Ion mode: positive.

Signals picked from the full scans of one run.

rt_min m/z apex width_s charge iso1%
17.08 672.632 3.4e1 7 - -
17.08 103.960 2.9e1 7 - -
17.08 158.966 2.1e1 4 - -
17.08 521.492 2.0e1 6 - -
17.08 543.467 1.6e1 5 - -
17.08 124.088 1.6e1 9 - -
17.08 685.211 6.8e0 3 - -
17.09 273.173 4.3e1 5 - -
17.09 577.552 3.6e1 7 - -
17.09 553.536 3.0e1 6 - -
17.09 734.770 1.4e1 6 - -
17.10 648.643 4.5e1 5 - -
17.10 658.622 4.2e1 7 - -
17.10 595.594 4.1e1 4 - -
17.10 182.195 3.8e1 7 - -
17.10 526.535 3.4e1 4 - -
17.10 603.563 3.2e1 10 - -
17.10 670.636 2.7e1 9 - -
17.10 518.474 1.8e1 7 - -
17.10 696.513 1.2e1 2 - -
17.10 752.726 1.2e1 6 - -
17.10 927.218 1.1e1 5 - -
17.11 688.664 3.9e1 6 - -
17.11 537.518 3.7e1 10 - -
17.11 532.469 2.5e1 5 - -
17.11 546.504 2.5e1 4 - -
17.11 718.712 2.2e1 5 - -
17.11 498.505 2.1e1 3 - -
17.11 740.725 1.9e1 4 - -
17.11 421.339 1.7e1 5 - -
17.11 557.468 1.2e1 4 - -
17.11 721.741 1.2e1 5 - -
17.12 607.609 4.6e1 6 - -
17.12 579.573 4.3e1 7 - -
17.12 659.647 2.7e1 4 - -
17.12 640.579 2.5e1 7 - -
17.12 506.477 2.2e1 5 - -
17.12 466.437 1.9e1 3 - -
17.12 627.555 1.9e1 3 - -
17.12 683.637 1.1e1 6 - -
17.12 635.629 3.2e1 10 - -
17.12 575.530 2.9e1 5 - -
17.12 556.576 2.9e1 5 1 45
17.12 716.708 2.6e1 3 - -
17.12 512.519 2.5e1 5 - -
17.12 598.633 2.3e1 8 - -
17.12 691.705 2.1e1 4 - -
17.12 124.093 1.1e1 4 - -
17.13 617.580 3.1e1 7 - -
17.14 686.661 3.4e1 10 - -
17.14 129.992 1.7e1 11 - -
17.14 259.162 1.4e1 4 - -
17.14 111.020 1.3e1 10 - -
17.15 631.593 2.8e1 7 - -
17.15 226.962 2.1e1 10 - -
17.15 575.405 2.0e1 8 - -
17.15 170.100 1.1e1 4 - -
17.15 130.161 6.1e0 6 - -
17.16 182.196 4.5e1 20 - -
17.16 602.566 4.2e1 25 - -
17.16 593.576 4.0e1 8 - -
17.16 619.606 3.7e1 3 - -
17.17 579.561 4.5e1 8 - -
17.17 642.610 3.1e1 12 - -
17.17 508.499 2.2e1 4 - -
17.17 509.491 2.2e1 13 - -
17.17 698.671 2.0e1 4 - -
17.17 454.445 8.1e0 4 - -
17.17 563.530 3.2e1 3 - -
17.17 626.562 3.0e1 5 - -
17.17 484.502 1.7e1 2 - -
17.18 399.302 2.3e1 5 - -
17.18 158.970 2.2e1 6 - -
17.18 671.634 1.8e1 8 - -
17.18 698.219 1.7e1 5 - -
17.18 657.625 1.7e1 3 - -
17.18 557.499 1.2e1 4 - -
17.19 524.518 4.6e1 13 - -
17.19 419.329 3.8e1 7 - -
17.19 534.500 3.4e1 8 - -
17.19 635.619 3.3e1 6 - -
17.19 656.611 3.0e1 5 - -
17.19 570.598 2.7e1 6 - -
17.19 494.474 2.2e1 10 - -
17.19 355.293 2.2e1 6 - -
17.19 544.474 1.4e1 7 - -
17.20 443.343 3.7e1 10 - -
17.20 508.491 3.0e1 10 - -
17.20 421.345 1.9e1 4 - -
17.21 487.377 3.3e1 10 - -
17.21 645.621 3.3e1 4 - -
17.21 714.665 2.8e1 5 - -
17.21 718.734 2.8e1 3 - -
17.21 129.995 2.7e1 9 - -
17.21 679.658 2.2e1 4 - -
17.21 304.981 1.8e1 4 - -
17.21 486.498 1.1e1 4 - -
17.22 217.108 3.6e1 13 - -
17.22 399.315 3.5e1 10 - -
17.22 675.666 2.2e1 6 - -
17.22 149.032 1.3e1 4 - -
17.22 452.412 1.1e1 5 - -
17.22 173.077 9.1e0 5 - -
17.22 401.930 8.1e0 3 - -
17.23 591.573 4.2e1 4 - -
17.23 567.570 3.7e1 7 - -
17.23 623.638 3.6e1 11 - -
17.23 704.696 3.3e1 8 - -
17.23 551.526 3.1e1 5 - -
17.23 523.510 2.1e1 8 - -
17.23 576.549 4.5e1 8 - -
17.23 540.556 4.3e1 6 - -
17.23 534.510 3.5e1 12 - -
17.23 215.131 3.1e1 6 - -
17.23 535.501 2.6e1 4 - -
17.24 512.530 3.5e1 5 - -
17.24 553.555 3.3e1 9 - -
17.24 572.529 2.5e1 6 - -
17.24 547.504 2.1e1 5 - -
17.24 385.298 8.1e0 6 - -
17.25 676.676 4.4e1 9 - -
17.25 226.959 2.7e1 3 - -
17.25 498.521 2.4e1 3 - -
17.25 557.477 1.8e1 7 - -
17.25 464.413 1.1e1 5 - -
17.25 236.984 1.0e1 4 - -
17.26 672.642 3.3e1 9 - -
17.26 520.499 2.4e1 7 - -
17.26 393.314 1.8e1 5 - -
17.26 499.514 1.1e1 4 - -
17.26 927.260 1.0e1 3 - -
17.26 715.205 7.1e0 5 - -
17.27 443.340 3.8e1 7 - -
17.27 706.715 3.1e1 6 - -
17.27 668.653 3.0e1 4 - -
17.27 537.527 2.6e1 3 - -
17.27 514.534 1.7e1 6 - -
17.27 558.490 1.6e1 3 - -
17.27 500.514 1.5e1 4 - -
17.27 756.747 1.2e1 4 - -
17.28 542.558 3.4e1 8 - -
17.28 441.308 2.6e1 3 - -
17.28 689.683 2.2e1 6 - -
17.28 527.535 1.7e1 4 - -
17.28 744.722 1.6e1 6 - -
17.28 466.441 1.2e1 5 - -
17.28 607.610 4.3e1 5 - -
17.28 595.599 4.1e1 4 - -
17.28 391.289 2.2e1 4 - -
17.28 528.557 1.7e1 3 - -
17.28 468.463 1.5e1 5 - -
17.29 548.534 3.7e1 3 - -
17.29 560.521 2.6e1 2 - -
17.29 355.289 2.3e1 7 - -
17.29 102.094 1.9e1 10 - -
17.29 513.523 1.4e1 5 - -
17.29 124.095 1.3e1 5 - -
17.29 105.956 1.1e1 8 - -
17.30 635.627 3.7e1 6 - -
17.30 339.356 3.4e1 6 - -
17.30 487.370 3.2e1 10 - -
17.30 637.648 2.7e1 4 - -
17.30 720.718 2.4e1 7 - -
17.30 479.457 9.1e0 4 - -
17.31 575.525 3.2e1 4 - -
17.31 520.481 3.1e1 9 - -
17.31 601.548 2.7e1 3 - -
17.31 695.696 2.6e1 5 - -
17.31 484.497 1.4e1 4 - -
17.32 579.570 4.5e1 4 - -
17.32 716.682 2.9e1 5 - -
17.32 532.485 2.6e1 5 - -
17.32 158.970 2.6e1 8 - -
17.32 541.443 1.0e1 6 - -
17.33 540.552 4.1e1 4 - -
17.33 574.539 3.5e1 5 - -
17.33 399.306 3.0e1 3 - -
17.33 535.497 2.5e1 6 - -
17.33 401.942 9.1e0 4 - -
17.34 579.554 3.8e1 5 - -
17.34 597.616 3.0e1 5 - -
17.34 629.571 2.9e1 4 - -
17.34 615.531 2.8e1 4 - -
17.34 561.509 2.6e1 4 - -
17.34 498.515 2.1e1 3 - -
17.34 705.700 1.8e1 5 - -
17.34 111.020 1.1e1 7 - -
17.34 644.618 3.9e1 13 - -
17.34 602.572 3.9e1 4 - -
17.34 633.618 3.8e1 9 - -
17.34 706.709 2.8e1 5 - -
17.34 129.991 2.4e1 9 - -
17.35 624.642 4.4e1 4 - -
17.35 522.513 3.9e1 3 - -
17.35 631.604 3.1e1 7 - -
17.35 226.960 2.9e1 8 - -
17.35 339.348 2.8e1 5 - -
17.35 673.652 2.3e1 6 - -
17.35 519.485 2.1e1 3 - -
17.35 494.461 1.8e1 4 - -
